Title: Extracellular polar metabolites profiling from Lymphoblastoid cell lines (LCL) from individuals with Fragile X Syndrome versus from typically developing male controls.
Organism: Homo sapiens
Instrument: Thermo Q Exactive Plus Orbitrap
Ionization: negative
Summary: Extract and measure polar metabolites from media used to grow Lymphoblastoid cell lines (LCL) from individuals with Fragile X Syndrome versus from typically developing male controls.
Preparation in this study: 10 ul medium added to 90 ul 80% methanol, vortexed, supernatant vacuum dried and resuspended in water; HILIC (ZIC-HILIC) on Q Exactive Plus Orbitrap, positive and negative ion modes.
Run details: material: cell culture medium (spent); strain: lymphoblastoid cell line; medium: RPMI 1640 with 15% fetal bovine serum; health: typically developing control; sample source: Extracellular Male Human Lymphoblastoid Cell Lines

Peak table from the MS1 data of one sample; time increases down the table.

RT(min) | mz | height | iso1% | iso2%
7.43 | 362.956 | 1.3e5 | - | -
7.43 | 232.802 | 1.2e5 | - | -
7.43 | 195.905 | 1.0e5 | - | -
7.43 | 128.071 | 8.6e4 | - | -
7.43 | 176.836 | 7.6e4 | - | -
7.43 | 322.898 | 5.4e4 | - | -
7.44 | 282.034 | 4.1e5 | - | -
7.44 | 360.011 | 6.8e4 | - | -
7.46 | 208.934 | 4.5e5 | - | -
7.46 | 182.824 | 4.4e5 | - | -
7.46 | 146.862 | 3.7e5 | - | -
7.46 | 134.888 | 2.7e5 | - | -
7.46 | 361.007 | 2.4e5 | - | -
7.46 | 184.822 | 2.4e5 | - | -
7.46 | 180.826 | 2.4e5 | - | -
7.46 | 260.998 | 2.3e5 | - | -
7.46 | 210.931 | 2.1e5 | - | -
7.46 | 174.838 | 1.8e5 | - | -
7.46 | 238.961 | 1.6e5 | - | -
7.46 | 325.095 | 1.1e5 | - | -
7.46 | 293.055 | 8.5e4 | - | -
7.46 | 134.944 | 6.7e4 | - | -
7.46 | 438.985 | 6.6e4 | - | -
7.46 | 271.095 | 5.9e4 | - | -
7.46 | 473.095 | 5.8e4 | - | -
7.46 | 290.991 | 5.8e4 | - | -
7.46 | 239.003 | 5.0e4 | - | -
7.46 | 98.973 | 4.8e4 | - | -
7.46 | 314.748 | 4.7e4 | - | -
7.48 | 158.039 | 2.8e5 | - | -
7.48 | 262.996 | 2.4e5 | - | -
7.48 | 140.871 | 1.9e5 | - | -
7.48 | 85.998 | 1.2e5 | - | -
7.48 | 172.957 | 1.1e5 | - | -
7.48 | 170.832 | 1.1e5 | - | -
7.48 | 140.009 | 8.0e4 | - | -
7.48 | 105.988 | 7.9e4 | - | -
7.48 | 268.902 | 7.7e4 | - | -
7.48 | 272.883 | 7.3e4 | - | -
7.48 | 118.000 | 6.6e4 | - | -
7.48 | 406.903 | 5.9e4 | - | -
7.48 | 312.909 | 5.3e4 | - | -
7.50 | 193.013 | 3.7e5 | - | -
7.50 | 346.930 | 9.7e4 | - | -
7.50 | 287.912 | 9.2e4 | - | -
7.50 | 286.880 | 8.3e4 | - | -
7.50 | 157.862 | 7.3e4 | - | -
7.50 | 114.933 | 5.2e4 | - | -
7.50 | 258.921 | 5.2e4 | - | -
7.53 | 176.858 | 3.4e5 | - | -
7.53 | 182.861 | 2.8e5 | - | -
7.53 | 182.856 | 2.6e5 | - | -
7.53 | 181.856 | 1.3e5 | - | -
7.53 | 372.140 | 1.2e5 | - | -
7.53 | 310.902 | 9.9e4 | - | -
7.53 | 172.841 | 8.9e4 | - | -
7.53 | 292.892 | 8.3e4 | - | -
7.53 | 227.069 | 7.9e4 | - | -
7.53 | 248.054 | 7.8e4 | - | -
7.53 | 346.891 | 7.4e4 | - | -
7.53 | 128.009 | 7.4e4 | - | -
7.53 | 287.050 | 6.6e4 | - | -
7.53 | 308.951 | 5.3e4 | - | -
7.53 | 240.871 | 5.0e4 | - | -
7.53 | 266.081 | 4.8e4 | - | -
7.53 | 363.023 | 2.8e5 | - | -
7.53 | 267.035 | 1.6e5 | - | -
7.53 | 370.869 | 4.9e4 | 27 | -
7.55 | 150.066 | 4.5e5 | - | -
7.55 | 177.077 | 4.4e5 | - | -
7.55 | 198.078 | 4.3e5 | - | -
7.55 | 121.040 | 4.3e5 | - | -
7.55 | 149.046 | 4.3e5 | - | -
7.55 | 124.050 | 4.2e5 | - | -
7.55 | 146.035 | 3.9e5 | - | -
7.55 | 133.040 | 3.8e5 | - | -
7.55 | 146.071 | 3.6e5 | - | -
7.55 | 214.073 | 3.6e5 | - | -
7.55 | 225.089 | 3.6e5 | - | -
7.55 | 119.024 | 3.6e5 | - | -
7.55 | 173.082 | 3.5e5 | - | -
7.55 | 201.077 | 3.4e5 | - | -
7.55 | 228.089 | 3.2e5 | - | -
7.55 | 210.078 | 3.2e5 | - | -
7.55 | 179.859 | 3.1e5 | - | -
7.55 | 110.035 | 3.0e5 | - | -
7.55 | 213.089 | 3.0e5 | - | -
7.55 | 185.082 | 3.0e5 | - | -
7.55 | 200.093 | 2.9e5 | - | -
7.55 | 183.067 | 2.9e5 | - | -
7.55 | 158.046 | 2.8e5 | - | -
7.55 | 137.035 | 2.8e5 | - | -
7.55 | 190.073 | 2.7e5 | - | -
7.55 | 161.082 | 2.5e5 | - | -
7.55 | 174.078 | 2.5e5 | - | -
7.55 | 191.056 | 2.4e5 | - | -
7.55 | 211.073 | 2.3e5 | - | -
7.55 | 145.061 | 2.3e5 | - | -
7.55 | 237.089 | 2.2e5 | - | -
7.55 | 288.909 | 2.2e5 | - | -
7.55 | 196.062 | 2.2e5 | - | -
7.55 | 246.057 | 2.1e5 | - | -
7.55 | 255.100 | 2.1e5 | - | -
7.55 | 229.084 | 2.0e5 | - | -
7.55 | 120.019 | 2.0e5 | - | -
7.55 | 219.051 | 2.0e5 | - | -
7.55 | 123.019 | 2.0e5 | - | -
7.55 | 178.061 | 2.0e5 | - | -
7.55 | 134.888 | 2.0e5 | - | -
7.55 | 147.030 | 1.9e5 | - | -
7.55 | 230.104 | 1.9e5 | - | -
7.55 | 160.062 | 1.9e5 | - | -
7.55 | 243.100 | 1.8e5 | - | -
7.55 | 242.105 | 1.8e5 | - | -
7.55 | 138.030 | 1.7e5 | - | -
7.55 | 232.084 | 1.6e5 | - | -
7.55 | 134.883 | 1.6e5 | - | -
7.55 | 138.066 | 1.6e5 | - | -
7.55 | 205.072 | 1.6e5 | - | -
7.55 | 193.072 | 1.6e5 | - | -
7.55 | 179.856 | 1.6e5 | - | -
7.55 | 199.073 | 1.5e5 | - | -
7.55 | 241.084 | 1.5e5 | - | -
7.55 | 239.105 | 1.4e5 | - | -
7.55 | 226.073 | 1.4e5 | - | -
7.55 | 257.116 | 1.4e5 | - | -
7.55 | 195.010 | 1.4e5 | - | -
7.55 | 223.073 | 1.4e5 | - | -
7.55 | 158.034 | 1.3e5 | - | -
7.55 | 240.089 | 1.3e5 | - | -
7.55 | 244.084 | 1.2e5 | - | -
7.55 | 252.100 | 1.2e5 | - | -
7.55 | 267.100 | 1.1e5 | - | -
7.55 | 230.068 | 1.1e5 | - | -
7.55 | 264.101 | 1.0e5 | - | -
7.55 | 222.078 | 1.0e5 | - | -
7.55 | 231.099 | 1.0e5 | - | -
7.55 | 271.095 | 1.0e5 | - | -
7.55 | 253.084 | 9.9e4 | - | -
7.55 | 154.061 | 9.6e4 | - | -
7.55 | 294.111 | 9.6e4 | - | -
7.55 | 251.105 | 9.5e4 | - | -
7.55 | 217.083 | 9.3e4 | - | -
7.55 | 239.069 | 8.8e4 | - | -
7.55 | 224.094 | 8.8e4 | - | -
7.55 | 269.116 | 8.4e4 | - | -
7.55 | 240.100 | 8.3e4 | - | -
7.55 | 278.116 | 8.1e4 | - | -
7.55 | 296.127 | 8.1e4 | - | -
7.55 | 258.100 | 7.8e4 | - | -
7.55 | 246.100 | 7.3e4 | - | -
7.55 | 259.095 | 7.0e4 | - | -
7.55 | 282.111 | 6.9e4 | - | -
7.55 | 255.837 | 6.7e4 | - | -
7.55 | 231.088 | 6.7e4 | - | -
7.55 | 249.089 | 6.6e4 | - | -
7.55 | 221.104 | 6.6e4 | - | -
7.55 | 229.073 | 6.6e4 | - | -
7.55 | 266.116 | 6.3e4 | - | -
7.55 | 313.041 | 6.3e4 | - | -
7.55 | 254.105 | 6.2e4 | - | -
7.55 | 273.111 | 6.2e4 | - | -
7.55 | 308.127 | 5.9e4 | - | -
7.55 | 256.084 | 5.9e4 | - | -
7.55 | 258.837 | 5.8e4 | - | -
7.55 | 256.836 | 5.7e4 | - | -
7.55 | 281.116 | 5.7e4 | - | -
7.55 | 330.919 | 5.7e4 | - | -
7.55 | 298.106 | 5.6e4 | - | -
7.55 | 270.100 | 5.6e4 | - | -
7.55 | 241.120 | 5.5e4 | - | -
7.55 | 244.120 | 5.4e4 | - | -
7.55 | 226.084 | 5.1e4 | - | -
7.55 | 280.132 | 5.1e4 | - | -
7.55 | 279.100 | 5.1e4 | - | -
7.55 | 300.121 | 5.0e4 | - | -
7.58 | 155.910 | 2.8e5 | - | -
7.58 | 112.984 | 2.1e5 | - | -
7.58 | 78.958 | 1.8e5 | - | -
7.58 | 184.858 | 1.4e5 | - | -
7.58 | 280.997 | 1.1e5 | 7 | -
7.58 | 364.889 | 1.1e5 | 23 | 45
7.58 | 112.014 | 8.9e4 | - | -
7.58 | 198.954 | 8.8e4 | - | -
7.58 | 233.924 | 7.9e4 | - | -
7.60 | 112.998 | 3.5e5 | - | -
7.60 | 342.927 | 3.0e5 | - | -
7.60 | 370.140 | 1.7e5 | - | -
7.60 | 180.855 | 1.7e5 | - | -
7.60 | 150.886 | 1.5e5 | - | -
7.60 | 206.071 | 1.3e5 | - | -
7.60 | 286.048 | 1.3e5 | - | -
7.60 | 100.925 | 1.1e5 | - | -
7.60 | 287.042 | 9.8e4 | - | -
7.60 | 118.000 | 8.6e4 | - | -
7.60 | 169.097 | 7.2e4 | - | -
7.60 | 362.027 | 6.2e4 | - | -
7.60 | 139.014 | 6.1e4 | - | -
7.60 | 348.927 | 5.8e4 | - | -
7.60 | 346.879 | 5.4e4 | - | -
7.60 | 288.877 | 5.3e4 | - | -
7.60 | 257.939 | 4.9e4 | - | -
7.60 | 249.024 | 4.7e4 | - | -
7.60 | 243.045 | 4.7e4 | - | -
7.60 | 377.086 | 5.0e4 | - | -
7.62 | 209.066 | 3.6e5 | - | -
7.62 | 134.864 | 3.4e5 | - | -
7.62 | 228.064 | 2.7e5 | - | -
7.62 | 338.929 | 2.4e5 | - | -
7.62 | 136.862 | 2.2e5 | - | -
7.62 | 268.801 | 1.7e5 | - | -
7.62 | 270.798 | 1.3e5 | - | -
7.62 | 144.991 | 1.1e5 | - | -
7.62 | 230.061 | 1.1e5 | - | -
7.62 | 116.003 | 9.3e4 | - | -
7.62 | 284.126 | 8.8e4 | 8 | -
7.62 | 148.859 | 8.6e4 | - | -
7.62 | 230.986 | 6.6e4 | - | -
7.62 | 239.115 | 6.0e4 | - | -
7.62 | 234.921 | 5.9e4 | - | -
7.62 | 138.018 | 5.1e4 | - | -
7.62 | 295.026 | 5.0e4 | - | -
7.62 | 150.888 | 4.8e4 | - | -
7.63 | 344.979 | 6.1e4 | - | -
7.65 | 280.104 | 4.4e5 | 10 | -
7.65 | 344.928 | 4.1e5 | - | -
7.65 | 117.018 | 4.0e5 | - | -
7.65 | 341.929 | 2.9e5 | - | -
7.65 | 340.927 | 2.8e5 | - | -
7.65 | 157.907 | 2.4e5 | - | -
7.65 | 170.828 | 2.3e5 | - | -
7.65 | 169.831 | 2.3e5 | - | -
7.65 | 134.888 | 2.1e5 | - | -
7.65 | 343.928 | 2.0e5 | - | -
7.65 | 71.012 | 2.0e5 | - | -
7.65 | 286.049 | 1.4e5 | - | -
7.65 | 152.883 | 1.2e5 | - | -
7.65 | 266.804 | 9.9e4 | - | -
7.65 | 475.111 | 7.3e4 | - | -
7.65 | 189.861 | 7.1e4 | - | -
7.65 | 259.119 | 6.7e4 | - | -
7.65 | 302.953 | 6.1e4 | - | -
7.65 | 144.875 | 6.0e4 | - | -
7.65 | 345.925 | 5.7e4 | - | -
7.65 | 236.077 | 4.9e4 | - | -
7.65 | 261.135 | 4.9e4 | - | -
7.65 | 319.007 | 3.4e5 | - | -
7.65 | 250.093 | 2.6e5 | 11 | -
7.65 | 318.010 | 8.1e4 | - | -
7.65 | 399.132 | 4.8e4 | 16 | -
7.67 | 326.065 | 3.6e5 | 13 | 32
7.67 | 134.900 | 2.6e5 | - | -
7.67 | 85.028 | 2.6e5 | - | -
7.67 | 88.003 | 1.8e5 | - | -
7.67 | 346.930 | 1.5e5 | - | -
7.67 | 171.831 | 1.3e5 | - | -
7.67 | 234.797 | 1.0e5 | - | -
7.67 | 183.075 | 1.0e5 | - | -
7.67 | 232.798 | 9.9e4 | - | -
7.67 | 263.088 | 6.6e4 | - | -
7.67 | 473.095 | 6.1e4 | - | -
7.67 | 110.999 | 5.6e4 | - | -
7.67 | 237.797 | 4.6e4 | - | -
7.68 | 338.912 | 1.4e5 | - | -
7.70 | 234.803 | 2.5e5 | - | -
7.70 | 236.799 | 2.0e5 | - | -
7.70 | 230.801 | 1.9e5 | - | -
7.70 | 342.912 | 1.9e5 | - | -
7.70 | 204.800 | 1.8e5 | - | -
7.70 | 169.834 | 1.8e5 | - | -
7.70 | 340.911 | 1.5e5 | - | -
7.70 | 336.914 | 1.5e5 | - | -
7.70 | 233.799 | 1.5e5 | - | -
7.70 | 339.913 | 1.4e5 | - | -
7.70 | 232.802 | 1.2e5 | - | -
7.70 | 238.801 | 1.0e5 | - | -
7.70 | 341.912 | 9.4e4 | - | -
7.70 | 236.804 | 9.3e4 | - | -
7.70 | 134.944 | 9.0e4 | - | -
7.70 | 235.800 | 8.2e4 | - | -
7.70 | 158.081 | 7.5e4 | - | -
7.70 | 238.796 | 7.1e4 | - | -
7.70 | 142.050 | 7.0e4 | - | -
7.70 | 344.914 | 5.5e4 | - | -
7.70 | 260.114 | 5.3e4 | - | -
7.70 | 471.955 | 4.9e4 | - | -
7.72 | 195.810 | 4.3e5 | - | -
7.72 | 154.868 | 2.8e5 | - | -
7.72 | 157.862 | 2.6e5 | - | -
7.72 | 199.804 | 2.3e5 | - | -
7.72 | 180.988 | 1.7e5 | - | -
7.72 | 156.865 | 1.5e5 | - | -
7.72 | 134.904 | 1.1e5 | - | -
7.72 | 151.873 | 1.0e5 | - | -
7.72 | 366.057 | 8.2e4 | - | -
7.72 | 128.071 | 6.2e4 | - | -
7.74 | 90.026 | 4.3e5 | - | -
7.74 | 111.007 | 1.7e5 | - | -
7.74 | 128.870 | 1.5e5 | - | -
7.74 | 157.086 | 1.4e5 | - | -
7.74 | 178.050 | 8.3e4 | - | -
7.74 | 100.984 | 8.0e4 | - | -
7.74 | 103.039 | 6.4e4 | - | -
7.74 | 103.998 | 5.7e4 | - | -
7.74 | 425.064 | 4.9e4 | - | -
7.75 | 293.010 | 3.0e5 | - | -
7.75 | 298.070 | 2.0e5 | - | -
7.77 | 90.932 | 2.2e5 | - | -
7.77 | 116.024 | 1.2e5 | - | -
7.77 | 133.059 | 1.1e5 | - | -
7.77 | 295.007 | 1.0e5 | - | -
7.77 | 237.089 | 9.0e4 | - | -
7.77 | 120.019 | 8.8e4 | - | -
7.77 | 156.056 | 8.5e4 | - | -
7.77 | 203.093 | 8.2e4 | - | -
7.77 | 164.046 | 8.1e4 | - | -
7.77 | 138.030 | 7.8e4 | - | -
7.77 | 212.094 | 7.8e4 | - | -
7.77 | 300.067 | 7.4e4 | - | -
7.77 | 108.055 | 7.4e4 | - | -
7.77 | 255.822 | 6.9e4 | - | -
7.77 | 257.819 | 6.2e4 | - | -
7.77 | 257.116 | 6.0e4 | - | -
7.77 | 224.094 | 5.9e4 | - | -
7.77 | 136.039 | 5.9e4 | - | -
7.77 | 139.050 | 5.7e4 | - | -
7.77 | 264.100 | 5.3e4 | - | -
7.77 | 108.044 | 4.9e4 | - | -
7.77 | 303.921 | 5.5e4 | - | -
7.79 | 74.023 | 3.3e5 | - | -
7.79 | 105.045 | 2.8e5 | - | -
7.79 | 368.124 | 2.4e5 | - | -
7.79 | 160.051 | 1.6e5 | - | -
7.79 | 125.034 | 1.5e5 | - | -
7.79 | 211.073 | 9.8e4 | - | -
7.79 | 190.073 | 9.6e4 | - | -
7.79 | 397.116 | 8.5e4 | 14 | -
7.79 | 158.046 | 8.4e4 | - | -
7.79 | 138.066 | 8.4e4 | - | -
7.79 | 96.055 | 7.6e4 | - | -
7.79 | 152.046 | 7.3e4 | - | -
7.79 | 166.061 | 7.2e4 | - | -
7.79 | 91.930 | 7.1e4 | - | -
7.79 | 162.892 | 7.1e4 | - | -
7.79 | 139.002 | 6.6e4 | - | -
7.79 | 142.040 | 6.4e4 | - | -
7.79 | 174.066 | 6.0e4 | - | -
7.79 | 74.992 | 5.9e4 | - | -
7.79 | 182.046 | 5.8e4 | - | -
7.79 | 92.994 | 4.6e4 | - | -
7.82 | 166.053 | 3.5e5 | - | -
7.82 | 198.078 | 1.7e5 | - | -
7.82 | 96.976 | 1.7e5 | - | -
7.82 | 144.056 | 1.6e5 | - | -
7.82 | 246.922 | 1.3e5 | - | -
7.82 | 119.024 | 1.2e5 | - | -
7.82 | 213.089 | 1.1e5 | - | -
7.82 | 108.038 | 1.1e5 | - | -
7.82 | 200.093 | 1.0e5 | - | -
7.82 | 183.067 | 1.0e5 | - | -
7.82 | 133.040 | 9.9e4 | - | -
7.82 | 214.073 | 9.6e4 | - | -
7.82 | 248.919 | 9.5e4 | - | -
7.82 | 210.078 | 9.4e4 | - | -
7.82 | 196.062 | 8.9e4 | - | -
7.82 | 215.046 | 8.7e4 | - | -
7.82 | 258.982 | 7.7e4 | - | -
7.82 | 119.060 | 7.4e4 | - | -
7.82 | 204.088 | 7.3e4 | - | -
7.82 | 161.082 | 7.2e4 | - | -
7.82 | 174.078 | 6.5e4 | - | -
7.82 | 164.071 | 6.0e4 | - | -
7.82 | 89.013 | 5.8e4 | - | -
7.82 | 178.061 | 4.8e4 | - | -
7.82 | 215.014 | 4.8e4 | - | -
7.82 | 228.089 | 7.3e4 | - | -
7.82 | 243.100 | 6.2e4 | - | -
7.82 | 241.084 | 5.9e4 | - | -
7.82 | 230.104 | 4.7e4 | - | -
7.84 | 215.041 | 1.7e5 | - | -
7.84 | 143.070 | 1.3e5 | - | -
7.84 | 203.103 | 8.7e4 | - | -
7.84 | 135.970 | 7.3e4 | - | -
7.84 | 176.009 | 5.9e4 | - | -
7.84 | 111.044 | 5.1e4 | - | -
7.84 | 226.073 | 4.7e4 | - | -
7.84 | 259.091 | 1.3e5 | 21 | -
7.84 | 239.077 | 9.4e4 | - | -
7.86 | 114.026 | 3.9e5 | - | -
7.86 | 97.028 | 3.1e5 | - | -
7.86 | 215.022 | 2.3e5 | - | -
7.86 | 187.097 | 1.4e5 | - | -
7.86 | 72.008 | 1.2e5 | - | -
7.86 | 144.066 | 8.3e4 | - | -
7.86 | 92.928 | 8.0e4 | - | -
7.86 | 191.980 | 7.5e4 | - | -
7.86 | 277.074 | 7.0e4 | - | -
7.86 | 117.054 | 6.5e4 | - | -
7.86 | 88.011 | 6.3e4 | - | -
7.86 | 199.007 | 6.1e4 | - | -
